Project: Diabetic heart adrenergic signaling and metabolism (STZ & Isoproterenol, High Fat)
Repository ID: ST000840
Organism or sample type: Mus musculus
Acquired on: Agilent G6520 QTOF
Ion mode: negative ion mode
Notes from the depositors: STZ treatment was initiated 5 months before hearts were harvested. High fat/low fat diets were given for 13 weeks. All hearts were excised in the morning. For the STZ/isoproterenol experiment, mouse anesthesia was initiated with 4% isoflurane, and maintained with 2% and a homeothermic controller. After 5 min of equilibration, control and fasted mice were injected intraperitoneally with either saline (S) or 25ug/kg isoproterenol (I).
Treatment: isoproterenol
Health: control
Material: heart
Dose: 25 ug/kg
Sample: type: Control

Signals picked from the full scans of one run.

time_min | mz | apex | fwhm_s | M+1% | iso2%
1.95 | 558.304 | 3.6e3 | 18 | - | -
1.95 | 793.529 | 3.4e3 | 22 | - | -
1.95 | 551.303 | 2.6e3 | 4 | - | -
1.95 | 157.112 | 2.2e3 | 14 | - | -
1.95 | 431.203 | 1.7e3 | 12 | - | -
1.95 | 453.270 | 1.3e3 | 10 | - | -
1.95 | 603.934 | 1.3e3 | 43 | - | -
1.95 | 560.305 | 1.1e3 | 9 | - | -
1.95 | 508.313 | 1.0e3 | 19 | - | -
1.95 | 460.299 | 8.3e2 | 11 | - | -
1.95 | 746.486 | 8.2e2 | 19 | - | -
1.97 | 393.240 | 3.5e3 | 11 | 33 | -
1.97 | 504.286 | 2.7e3 | 19 | - | -
1.97 | 483.228 | 2.2e3 | 18 | - | -
1.97 | 624.529 | 1.7e3 | 16 | 49 | -
1.97 | 550.286 | 1.6e3 | 17 | - | -
1.97 | 553.179 | 1.2e3 | 11 | - | -
1.97 | 243.173 | 1.0e3 | 7 | - | -
1.97 | 591.302 | 1.0e3 | 17 | - | -
1.97 | 540.291 | 9.6e2 | 8 | - | -
1.97 | 560.311 | 8.1e2 | 20 | - | -
1.99 | 581.933 | 2.6e3 | 17 | - | -
1.99 | 419.267 | 2.3e3 | 14 | - | -
1.99 | 308.268 | 1.5e3 | 8 | - | -
1.99 | 326.289 | 1.4e3 | 14 | - | -
1.99 | 506.297 | 1.4e3 | 16 | - | -
1.99 | 269.226 | 1.4e3 | 4 | - | -
1.99 | 870.569 | 1.1e3 | 19 | - | -
1.99 | 601.303 | 9.4e2 | 8 | - | -
1.99 | 60.988 | 9.3e2 | 21 | - | -
1.99 | 693.944 | 9.3e2 | 35 | - | -
2.00 | 307.246 | 4.2e3 | 15 | - | -
2.00 | 513.210 | 3.3e3 | 10 | 36 | -
2.00 | 553.294 | 3.0e3 | 18 | - | -
2.00 | 644.565 | 2.6e3 | 14 | 57 | -
2.00 | 341.195 | 2.5e3 | 12 | - | -
2.00 | 242.163 | 2.5e3 | 14 | - | -
2.00 | 239.223 | 2.4e3 | 16 | - | -
2.00 | 265.097 | 1.8e3 | 12 | - | -
2.00 | 298.257 | 1.8e3 | 14 | - | -
2.00 | 479.164 | 1.6e3 | 9 | - | -
2.00 | 322.259 | 1.5e3 | 13 | - | -
2.00 | 645.566 | 1.5e3 | 6 | - | -
2.00 | 465.284 | 1.5e3 | 13 | - | -
2.00 | 444.306 | 1.3e3 | 7 | - | -
2.00 | 265.236 | 1.1e3 | 12 | - | -
2.00 | 845.588 | 1.0e3 | 19 | - | -
2.00 | 519.256 | 8.8e2 | 7 | - | -
2.00 | 146.017 | 8.8e2 | 10 | - | -
2.00 | 387.247 | 8.4e2 | 17 | - | -
2.00 | 628.724 | 8.4e2 | 8 | - | -
2.00 | 705.965 | 8.3e2 | 16 | - | -
2.02 | 277.201 | 3.1e3 | 14 | 23 | -
2.02 | 144.036 | 2.7e3 | 20 | - | -
2.02 | 295.246 | 1.6e3 | 11 | - | -
2.02 | 112.043 | 1.3e3 | 18 | - | -
2.02 | 373.165 | 1.2e3 | 16 | - | -
2.02 | 574.291 | 1.1e3 | 17 | - | -
2.02 | 729.518 | 1.0e3 | 7 | - | -
2.02 | 357.914 | 1.0e3 | 18 | - | -
2.02 | 315.271 | 9.1e2 | 14 | - | -
2.02 | 587.315 | 8.0e2 | 9 | - | -
2.04 | 123.003 | 2.4e3 | 18 | - | -
2.04 | 794.533 | 1.7e3 | 15 | - | -
2.04 | 315.079 | 1.5e3 | 7 | - | -
2.04 | 324.273 | 1.4e3 | 14 | - | -
2.04 | 323.184 | 1.1e3 | 14 | - | -
2.04 | 772.537 | 8.5e2 | 8 | - | -
2.04 | 136.031 | 8.1e2 | 9 | - | -
2.04 | 145.035 | 8.0e2 | 6 | - | -
2.05 | 599.207 | 3.4e3 | 12 | 56 | 25
2.05 | 287.146 | 2.4e3 | 20 | - | -
2.05 | 343.208 | 1.8e3 | 11 | - | -
2.05 | 405.276 | 1.3e3 | 12 | - | -
2.05 | 869.581 | 9.7e2 | 14 | - | -
2.05 | 728.969 | 9.6e2 | 18 | - | -
2.05 | 469.924 | 8.1e2 | 15 | - | -
2.07 | 473.199 | 3.5e3 | 19 | 41 | -
2.07 | 163.051 | 1.9e3 | 19 | - | -
2.07 | 213.112 | 1.6e3 | 23 | - | -
2.07 | 660.235 | 1.5e3 | 20 | - | -
2.07 | 366.319 | 9.6e2 | 10 | - | -
2.09 | 634.586 | 2.7e3 | 12 | 46 | -
2.09 | 345.264 | 2.0e3 | 15 | - | -
2.09 | 168.056 | 1.8e3 | 23 | - | -
2.09 | 479.156 | 1.7e3 | 9 | - | -
2.09 | 134.038 | 1.3e3 | 14 | - | -
2.09 | 793.279 | 1.2e3 | 15 | 53 | -
2.09 | 313.291 | 1.0e3 | 8 | - | -
2.10 | 443.314 | 3.6e3 | 18 | - | -
2.10 | 620.568 | 3.4e3 | 11 | 38 | -
2.10 | 648.599 | 3.3e3 | 11 | 43 | -
2.10 | 371.048 | 2.4e3 | 9 | - | -
2.10 | 708.612 | 2.3e3 | 8 | - | -
2.10 | 473.359 | 2.1e3 | 13 | - | -
2.10 | 253.078 | 1.9e3 | 8 | - | -
2.10 | 359.101 | 1.7e3 | 12 | - | -
2.10 | 593.537 | 1.0e3 | 14 | - | -
2.10 | 404.291 | 8.0e2 | 10 | - | -
2.12 | 728.518 | 4.0e3 | 9 | - | -
2.12 | 551.315 | 4.0e3 | 12 | - | -
2.12 | 896.599 | 3.6e3 | 18 | 58 | -
2.12 | 699.494 | 2.3e3 | 8 | - | -
2.12 | 149.001 | 2.2e3 | 8 | - | -
2.12 | 263.102 | 2.1e3 | 21 | - | -
2.12 | 343.303 | 1.9e3 | 15 | - | -
2.12 | 240.047 | 1.7e3 | 13 | - | -
2.12 | 338.302 | 1.6e3 | 5 | - | -
2.12 | 694.604 | 1.5e3 | 8 | - | -
2.12 | 676.505 | 1.5e3 | 9 | - | -
2.12 | 477.329 | 1.4e3 | 7 | - | -
2.12 | 617.463 | 1.4e3 | 5 | - | -
2.12 | 372.050 | 1.2e3 | 6 | - | -
2.12 | 91.015 | 1.1e3 | 14 | - | -
2.12 | 724.513 | 8.4e2 | 12 | - | -
2.14 | 108.988 | 3.0e3 | 20 | - | -
2.14 | 751.523 | 2.5e3 | 12 | 54 | -
2.14 | 777.526 | 1.7e3 | 12 | - | -
2.14 | 559.318 | 1.0e3 | 6 | - | -
2.14 | 373.045 | 8.6e2 | 6 | - | -
2.15 | 820.558 | 4.1e3 | 10 | - | -
2.15 | 778.538 | 4.0e3 | 9 | 54 | -
2.15 | 258.060 | 3.7e3 | 11 | - | -
2.15 | 819.591 | 3.6e3 | 14 | - | -
2.15 | 802.544 | 3.5e3 | 11 | 57 | 31
2.15 | 898.580 | 3.4e3 | 6 | 42 | -
2.15 | 769.521 | 3.0e3 | 9 | 53 | -
2.15 | 845.568 | 2.9e3 | 7 | - | -
2.15 | 750.515 | 2.9e3 | 9 | - | -
2.15 | 744.526 | 2.7e3 | 10 | 54 | -
2.15 | 748.501 | 2.3e3 | 13 | 64 | -
2.15 | 870.547 | 2.3e3 | 5 | - | -
2.15 | 260.059 | 1.6e3 | 9 | - | -
2.15 | 449.157 | 1.5e3 | 6 | - | -
2.15 | 746.510 | 1.4e3 | 9 | 59 | -
2.15 | 836.562 | 1.3e3 | 7 | - | -
2.15 | 269.042 | 1.2e3 | 4 | - | -
2.15 | 852.576 | 1.2e3 | 8 | - | -
2.15 | 222.086 | 1.1e3 | 21 | - | -
2.15 | 289.054 | 9.3e2 | 12 | - | -
2.17 | 587.298 | 3.2e3 | 15 | 44 | -
2.17 | 821.575 | 3.2e3 | 9 | - | -
2.17 | 365.228 | 3.0e3 | 9 | 28 | -
2.17 | 772.551 | 2.7e3 | 9 | 56 | -
2.17 | 791.756 | 1.4e3 | 8 | - | -
2.17 | 509.335 | 1.1e3 | 7 | - | -
2.17 | 835.573 | 1.1e3 | 7 | - | -
2.17 | 943.168 | 1.0e3 | 5 | 55 | -
2.17 | 938.962 | 1.0e3 | 6 | - | -
2.17 | 423.287 | 1.0e3 | 6 | - | -
2.17 | 880.507 | 1.0e3 | 8 | - | -
2.17 | 889.545 | 9.2e2 | 11 | - | -
2.17 | 800.536 | 8.1e2 | 13 | - | -
2.17 | 882.512 | 7.9e2 | 7 | - | -
2.19 | 421.281 | 3.8e3 | 9 | - | -
2.19 | 603.478 | 3.7e3 | 6 | - | -
2.19 | 447.305 | 3.6e3 | 9 | 28 | 37
2.19 | 421.125 | 3.3e3 | 28 | - | -
2.19 | 753.512 | 2.6e3 | 7 | - | -
2.19 | 513.313 | 2.6e3 | 7 | - | -
2.19 | 709.524 | 2.5e3 | 17 | 47 | -
2.19 | 850.582 | 2.1e3 | 8 | - | -
2.19 | 834.546 | 1.8e3 | 9 | - | -
2.19 | 423.125 | 1.4e3 | 32 | - | -
2.19 | 1105.218 | 1.4e3 | 14 | 83 | -
2.19 | 514.309 | 1.0e3 | 6 | - | -
2.19 | 1007.696 | 8.6e2 | 9 | - | -
2.19 | 1090.206 | 8.2e2 | 12 | - | -
2.19 | 941.169 | 8.1e2 | 4 | - | -
2.20 | 644.542 | 2.2e3 | 4 | - | -
2.20 | 669.533 | 1.8e3 | 5 | - | -
2.20 | 445.345 | 1.3e3 | 8 | - | -
2.20 | 752.538 | 1.2e3 | 13 | - | -
2.20 | 515.310 | 1.2e3 | 7 | - | -
2.20 | 1015.186 | 1.1e3 | 13 | 84 | 104
2.20 | 935.579 | 9.2e2 | 7 | - | -
2.22 | 687.568 | 3.9e3 | 16 | 51 | -
2.22 | 818.592 | 3.5e3 | 14 | - | -
2.22 | 660.498 | 2.7e3 | 6 | - | -
2.22 | 589.296 | 2.1e3 | 14 | - | -
2.22 | 1165.217 | 1.6e3 | 14 | 67 | -
2.22 | 281.025 | 1.5e3 | 10 | - | -
2.22 | 613.397 | 1.3e3 | 7 | - | -
2.22 | 263.028 | 1.2e3 | 9 | - | -
2.22 | 1091.199 | 1.0e3 | 13 | 72 | 57
2.22 | 717.510 | 1.0e3 | 16 | - | -
2.22 | 737.310 | 9.5e2 | 15 | - | -
2.22 | 435.303 | 9.4e2 | 10 | - | -
2.22 | 690.515 | 8.9e2 | 10 | - | -
2.24 | 604.494 | 2.6e3 | 8 | 48 | -
2.24 | 661.460 | 2.3e3 | 5 | - | -
2.24 | 243.049 | 1.5e3 | 17 | - | -
2.24 | 696.569 | 1.1e3 | 6 | - | -
2.24 | 1103.219 | 1.1e3 | 14 | - | -
2.24 | 1163.217 | 1.1e3 | 14 | 99 | -
2.24 | 691.490 | 1.0e3 | 10 | - | -
2.25 | 1121.659 | 3.2e3 | 11 | 82 | 74
2.25 | 733.515 | 2.4e3 | 14 | 53 | -
2.25 | 613.872 | 1.1e3 | 11 | - | -
2.25 | 713.543 | 1.1e3 | 8 | - | -
2.25 | 877.918 | 9.3e2 | 9 | - | -
2.25 | 231.034 | 8.7e2 | 12 | - | -
2.27 | 279.029 | 3.9e3 | 15 | - | -
2.27 | 229.035 | 2.1e3 | 16 | - | -
2.27 | 1159.950 | 1.9e3 | 18 | - | -
2.27 | 1121.980 | 1.8e3 | 21 | 38 | -
2.27 | 754.525 | 1.7e3 | 15 | - | -
2.27 | 441.242 | 1.4e3 | 9 | - | -
2.27 | 737.532 | 1.3e3 | 16 | 57 | -
2.27 | 637.187 | 1.1e3 | 12 | - | -
2.27 | 745.892 | 9.1e2 | 14 | - | -
2.28 | 938.956 | 1.3e3 | 23 | - | -
2.28 | 735.534 | 1.2e3 | 13 | - | -
2.28 | 1104.217 | 1.1e3 | 14 | - | -
2.28 | 1161.949 | 7.9e2 | 12 | - | -
2.28 | 859.896 | 7.9e2 | 10 | - | -
2.30 | 841.935 | 3.8e3 | 17 | 21 | -
2.30 | 1112.946 | 2.0e3 | 18 | - | -
2.30 | 1009.968 | 1.3e3 | 22 | - | -
2.30 | 615.871 | 9.4e2 | 15 | - | -
2.30 | 1167.215 | 8.8e2 | 14 | - | -
2.30 | 129.020 | 8.3e2 | 6 | - | -
2.32 | 991.915 | 2.3e3 | 17 | 30 | 44
2.32 | 123.999 | 2.2e3 | 16 | - | -
2.32 | 711.536 | 2.1e3 | 15 | 58 | -
2.32 | 755.514 | 1.9e3 | 13 | 55 | 100
2.32 | 618.514 | 1.5e3 | 7 | - | -
2.32 | 759.532 | 1.4e3 | 13 | 51 | -
2.32 | 613.880 | 1.3e3 | 13 | - | -
2.32 | 135.885 | 1.0e3 | 10 | - | -
2.32 | 770.540 | 9.6e2 | 10 | - | -
2.32 | 824.954 | 9.5e2 | 11 | - | -
2.32 | 691.499 | 9.2e2 | 5 | - | -
2.32 | 699.533 | 9.0e2 | 9 | - | -
2.32 | 201.040 | 8.1e2 | 6 | - | -
2.33 | 136.882 | 2.9e3 | 11 | - | -
2.33 | 700.570 | 1.8e3 | 11 | - | -
2.33 | 698.567 | 1.5e3 | 4 | - | -
2.33 | 475.333 | 1.2e3 | 7 | - | -
2.33 | 395.079 | 1.1e3 | 11 | - | -
2.33 | 449.315 | 1.0e3 | 5 | - | -
2.35 | 668.548 | 3.8e3 | 16 | - | -
2.35 | 661.475 | 3.4e3 | 7 | 37 | -
2.35 | 321.060 | 3.2e3 | 8 | - | -
2.35 | 646.556 | 2.7e3 | 7 | - | -
2.35 | 635.183 | 2.7e3 | 14 | 56 | -
2.35 | 711.911 | 2.2e3 | 16 | - | -
2.35 | 669.543 | 2.1e3 | 10 | - | -
2.35 | 674.556 | 1.4e3 | 12 | - | -
2.35 | 691.946 | 1.2e3 | 22 | - | -
2.35 | 117.920 | 1.0e3 | 12 | - | -
2.35 | 710.915 | 1.0e3 | 14 | - | -
2.37 | 93.028 | 3.9e3 | 9 | - | -
2.37 | 278.161 | 2.1e3 | 5 | - | -
2.37 | 751.534 | 2.1e3 | 11 | - | -
2.37 | 515.131 | 1.4e3 | 12 | - | -
2.37 | 579.531 | 1.0e3 | 4 | - | -
2.37 | 359.102 | 8.6e2 | 8 | - | -
2.38 | 367.225 | 3.8e3 | 5 | - | -
2.38 | 519.091 | 2.2e3 | 6 | - | -
2.38 | 149.993 | 1.4e3 | 5 | - | -
2.38 | 205.024 | 1.4e3 | 7 | - | -
2.38 | 889.535 | 1.3e3 | 4 | - | -
2.38 | 308.253 | 8.6e2 | 8 | - | -
2.40 | 331.251 | 3.0e3 | 7 | - | -
2.40 | 285.083 | 2.6e3 | 13 | - | -
2.40 | 305.231 | 2.1e3 | 8 | - | -
2.40 | 271.086 | 2.1e3 | 7 | - | -
2.40 | 329.233 | 2.0e3 | 5 | - | -
2.40 | 706.596 | 1.9e3 | 6 | - | -
2.40 | 516.279 | 1.8e3 | 6 | - | -
2.40 | 849.571 | 9.1e2 | 8 | - | -
2.40 | 777.520 | 8.8e2 | 68 | - | -
2.42 | 1048.534 | 4.0e3 | 4 | - | -
2.42 | 567.306 | 3.9e3 | 3 | - | -
2.42 | 550.293 | 3.8e3 | 7 | - | -
2.42 | 1002.546 | 3.7e3 | 5 | - | -
2.42 | 576.304 | 3.5e3 | 6 | - | -
2.42 | 1062.546 | 3.3e3 | 4 | - | -
2.42 | 224.056 | 3.0e3 | 8 | - | -
2.42 | 297.228 | 2.8e3 | 8 | - | -
2.42 | 511.191 | 2.7e3 | 5 | - | -
2.42 | 574.295 | 2.5e3 | 6 | 49 | -
2.42 | 952.530 | 2.4e3 | 5 | 53 | -
2.42 | 551.287 | 2.3e3 | 6 | - | -
2.42 | 406.140 | 2.2e3 | 10 | - | -
2.42 | 564.324 | 2.1e3 | 5 | - | -
2.42 | 1014.546 | 1.9e3 | 5 | - | -
2.42 | 1016.559 | 1.9e3 | 4 | 65 | -
2.42 | 1001.540 | 1.8e3 | 4 | - | -
2.42 | 465.109 | 1.7e3 | 6 | - | -
2.42 | 638.546 | 1.5e3 | 5 | - | -
2.42 | 536.254 | 1.5e3 | 5 | - | -
2.42 | 512.211 | 1.3e3 | 6 | - | -
2.42 | 663.295 | 1.2e3 | 6 | - | -
2.42 | 727.512 | 1.1e3 | 10 | - | -
2.42 | 966.547 | 1.1e3 | 6 | - | -
2.42 | 413.269 | 1.0e3 | 6 | - | -
2.43 | 608.363 | 3.7e3 | 6 | - | -
2.43 | 461.248 | 3.6e3 | 6 | 40 | -
2.43 | 1075.633 | 3.5e3 | 5 | 60 | -
2.43 | 241.069 | 3.5e3 | 12 | - | -
2.43 | 495.210 | 3.0e3 | 7 | - | -
2.43 | 1018.576 | 2.7e3 | 6 | 62 | -
2.43 | 460.236 | 2.7e3 | 9 | - | -
2.43 | 544.297 | 2.5e3 | 10 | - | -
2.43 | 1074.624 | 2.3e3 | 5 | - | -
2.43 | 520.317 | 2.3e3 | 9 | - | -
2.43 | 1103.675 | 2.0e3 | 4 | - | -
2.43 | 271.212 | 2.0e3 | 4 | - | -
2.43 | 419.240 | 1.7e3 | 7 | - | -
2.43 | 478.282 | 1.6e3 | 9 | - | -
2.43 | 944.564 | 1.6e3 | 6 | - | -
2.43 | 488.261 | 1.5e3 | 5 | - | -
2.43 | 466.283 | 1.2e3 | 8 | - | -
2.43 | 642.324 | 1.1e3 | 6 | - | -
2.43 | 500.333 | 1.0e3 | 4 | - | -
2.43 | 502.261 | 9.7e2 | 10 | - | -
2.43 | 1047.601 | 9.5e2 | 5 | - | -
2.43 | 678.324 | 8.5e2 | 7 | - | -
2.43 | 1129.643 | 7.9e2 | 5 | - | -
2.45 | 180.008 | 4.2e3 | 8 | - | -
2.45 | 928.532 | 4.1e3 | 6 | 51 | -
2.45 | 960.587 | 3.5e3 | 6 | 58 | -
2.45 | 570.321 | 3.3e3 | 8 | 33 | -
2.45 | 918.550 | 3.1e3 | 7 | 51 | 24
2.45 | 496.260 | 3.1e3 | 8 | - | -
2.45 | 518.299 | 3.1e3 | 7 | - | -
2.45 | 492.284 | 2.9e3 | 8 | - | -
2.45 | 1105.695 | 2.7e3 | 6 | 58 | -
2.45 | 423.232 | 2.1e3 | 8 | - | -
2.45 | 954.544 | 2.1e3 | 6 | 53 | -
2.45 | 942.551 | 1.9e3 | 6 | - | -
2.45 | 970.578 | 1.8e3 | 7 | 36 | -
2.45 | 241.169 | 1.8e3 | 7 | - | -
2.45 | 614.290 | 1.8e3 | 4 | - | -
2.45 | 957.564 | 1.6e3 | 7 | - | -
2.45 | 491.217 | 1.5e3 | 7 | - | -
2.45 | 407.204 | 1.4e3 | 7 | - | -
2.45 | 242.069 | 1.3e3 | 9 | - | -
2.45 | 972.592 | 1.3e3 | 5 | - | -
2.45 | 817.609 | 1.2e3 | 19 | - | -
2.45 | 145.005 | 1.2e3 | 6 | - | -
2.45 | 889.543 | 1.1e3 | 17 | - | -
2.45 | 503.271 | 1.1e3 | 5 | - | -
2.45 | 545.292 | 1.1e3 | 7 | - | -
2.45 | 839.531 | 9.1e2 | 19 | - | -
2.47 | 1081.653 | 3.0e3 | 6 | 57 | 43
2.47 | 958.578 | 2.7e3 | 6 | 59 | -
2.47 | 479.278 | 2.7e3 | 9 | - | -
2.47 | 124.992 | 2.3e3 | 7 | - | -
2.47 | 243.182 | 2.0e3 | 8 | - | -
2.47 | 421.217 | 1.8e3 | 6 | - | -
2.47 | 634.355 | 1.5e3 | 10 | 44 | -
2.47 | 125.025 | 1.3e3 | 10 | - | -
2.47 | 664.344 | 1.1e3 | 5 | - | -
2.47 | 837.513 | 8.4e2 | 14 | - | -
2.48 | 277.045 | 3.9e3 | 10 | 14 | -
2.48 | 618.314 | 3.5e3 | 6 | - | -
2.48 | 610.376 | 3.1e3 | 7 | - | -
2.48 | 332.042 | 2.4e3 | 8 | - | -
2.48 | 356.085 | 2.4e3 | 8 | - | -
2.48 | 296.066 | 2.4e3 | 8 | - | -
2.48 | 974.603 | 1.9e3 | 5 | 75 | -
2.48 | 516.287 | 1.9e3 | 8 | - | -
2.48 | 534.290 | 1.9e3 | 8 | - | -
2.48 | 473.241 | 1.1e3 | 8 | - | -
2.48 | 239.152 | 1.0e3 | 4 | - | -
2.48 | 452.259 | 1.0e3 | 8 | - | -
2.48 | 543.304 | 9.8e2 | 4 | - | -
2.48 | 336.309 | 8.4e2 | 10 | - | -
2.50 | 431.199 | 3.1e3 | 8 | 25 | -
2.50 | 467.175 | 2.2e3 | 7 | - | -
2.50 | 215.154 | 1.9e3 | 7 | - | -
2.50 | 493.185 | 1.9e3 | 6 | - | -
2.50 | 334.041 | 1.2e3 | 6 | - | -
2.50 | 536.346 | 9.1e2 | 6 | - | -
2.50 | 485.236 | 9.0e2 | 12 | - | -
2.52 | 588.237 | 2.0e3 | 5 | - | -
2.52 | 213.132 | 1.4e3 | 5 | - | -
2.52 | 521.216 | 1.3e3 | 9 | - | -
2.52 | 894.908 | 1.0e3 | 11 | - | -
2.53 | 794.917 | 1.0e3 | 20 | - | -
2.53 | 944.911 | 9.4e2 | 14 | - | -
2.53 | 227.056 | 8.0e2 | 16 | - | -
2.53 | 191.064 | 8.0e2 | 13 | - | -
2.55 | 134.885 | 3.8e3 | 19 | - | -
2.55 | 263.032 | 1.9e3 | 12 | - | -
2.55 | 880.523 | 9.0e2 | 14 | 49 | -
2.55 | 132.991 | 8.0e2 | 8 | - | -
2.57 | 136.882 | 1.3e3 | 16 | - | -
2.57 | 530.948 | 9.5e2 | 7 | - | -
2.57 | 856.497 | 8.7e2 | 24 | - | -
2.58 | 849.557 | 1.2e3 | 23 | - | -
2.58 | 637.184 | 1.1e3 | 24 | - | -
2.58 | 844.551 | 8.4e2 | 14 | - | -
2.60 | 442.113 | 1.8e3 | 22 | - | -
2.60 | 187.121 | 1.5e3 | 9 | - | -
2.60 | 818.554 | 8.6e2 | 12 | - | -
2.62 | 657.549 | 1.9e3 | 25 | - | -
